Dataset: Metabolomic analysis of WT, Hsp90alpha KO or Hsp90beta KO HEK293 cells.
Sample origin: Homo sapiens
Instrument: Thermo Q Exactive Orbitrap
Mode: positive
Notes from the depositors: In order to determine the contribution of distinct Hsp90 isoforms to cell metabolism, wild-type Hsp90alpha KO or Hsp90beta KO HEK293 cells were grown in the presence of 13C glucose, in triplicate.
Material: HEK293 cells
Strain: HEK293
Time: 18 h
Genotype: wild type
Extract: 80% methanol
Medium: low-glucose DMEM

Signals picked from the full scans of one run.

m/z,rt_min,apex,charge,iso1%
394.127,12.26,2.1e5,1,15
146.980,12.26,1.0e5,-,-
274.092,12.26,4.5e4,-,-
172.097,12.26,4.5e4,-,-
347.023,12.26,4.4e4,-,-
377.132,12.26,3.8e4,-,-
236.043,12.26,3.7e4,-,-
311.101,12.26,3.3e4,-,-
392.914,12.28,2.2e5,-,-
409.941,12.28,2.1e5,-,-
507.918,12.28,2.0e5,-,-
294.938,12.28,1.9e5,-,-
311.964,12.28,1.8e5,-,-
213.987,12.28,1.3e5,-,-
605.895,12.28,1.2e5,-,-
490.891,12.28,1.2e5,-,-
703.871,12.28,9.1e4,-,-
154.097,12.28,7.3e4,-,-
899.825,12.28,6.3e4,-,-
341.003,12.28,6.1e4,-,-
322.992,12.28,4.7e4,-,-
127.050,12.28,4.6e4,-,-
686.845,12.28,4.2e4,-,-
173.056,12.28,3.9e4,-,-
176.092,12.28,3.8e4,-,-
745.912,12.28,2.9e4,-,-
98.984,12.30,3.5e5,-,-
116.011,12.30,3.3e5,-,-
588.868,12.30,8.4e4,-,-
251.185,12.30,4.2e4,-,-
638.927,12.30,4.1e4,-,-
87.233,12.30,2.9e4,-,-
784.821,12.30,2.8e4,-,-
231.061,12.30,2.6e4,-,-
170.012,12.32,1.6e5,-,-
373.911,12.32,8.5e4,-,-
801.848,12.32,7.7e4,-,-
469.105,12.32,6.5e4,-,-
329.013,12.32,2.8e4,-,-
199.108,12.32,2.7e4,-,-
137.065,12.34,7.1e4,-,-
137.046,12.34,6.8e4,-,-
357.933,12.34,5.4e4,-,-
102.131,12.34,4.1e4,-,-
179.048,12.34,3.8e4,-,-
148.034,12.36,1.5e5,-,-
414.884,12.36,9.5e4,-,-
136.112,12.36,6.1e4,-,-
112.050,12.38,9.7e4,-,-
573.819,12.38,5.2e4,-,-
195.977,12.38,3.9e4,-,-
229.227,12.38,3.9e4,-,-
100.039,12.38,2.8e4,-,-
329.075,12.40,2.1e5,-,-
658.741,12.40,6.8e4,-,-
327.069,12.40,6.4e4,-,-
202.107,12.40,4.8e4,-,-
551.901,12.40,4.6e4,-,-
401.060,12.40,4.1e4,-,-
556.793,12.40,4.0e4,-,-
218.032,12.40,3.2e4,-,-
151.061,12.40,2.9e4,-,-
200.032,12.42,9.4e4,-,-
300.084,12.42,6.2e4,-,-
451.167,12.42,5.0e4,-,-
328.072,12.42,4.0e4,-,-
247.047,12.42,4.0e4,-,-
263.052,12.42,2.8e4,-,-
147.030,12.42,2.7e4,-,-
260.053,12.44,8.0e4,-,-
346.041,12.44,5.5e4,-,-
233.059,12.44,3.9e4,-,-
149.037,12.44,2.7e4,-,-
266.073,12.46,1.1e5,-,-
121.069,12.46,2.7e4,-,-
150.067,12.48,3.1e5,-,-
353.920,12.48,1.4e5,-,-
290.145,12.48,5.9e4,-,-
492.008,12.48,5.5e4,-,-
653.786,12.48,5.4e4,-,-
246.036,12.48,3.8e4,-,-
269.072,12.48,3.7e4,-,-
395.877,12.48,2.9e4,-,-
203.150,12.51,2.8e5,-,-
243.026,12.51,1.9e5,-,-
208.073,12.51,6.0e4,-,-
82.048,12.51,4.1e4,-,-
262.139,12.51,4.0e4,-,-
476.827,12.51,3.1e4,-,-
115.049,12.51,2.9e4,-,-
232.118,12.51,2.7e4,-,-
206.066,12.53,5.4e4,-,-
400.900,12.55,4.9e4,-,-
97.040,12.57,4.7e4,-,-
102.131,12.57,4.6e4,-,-
182.081,12.57,4.0e4,-,-
514.836,12.57,3.8e4,-,-
355.091,12.57,3.7e4,-,-
249.046,12.59,2.7e5,-,-
560.949,12.59,4.4e4,-,-
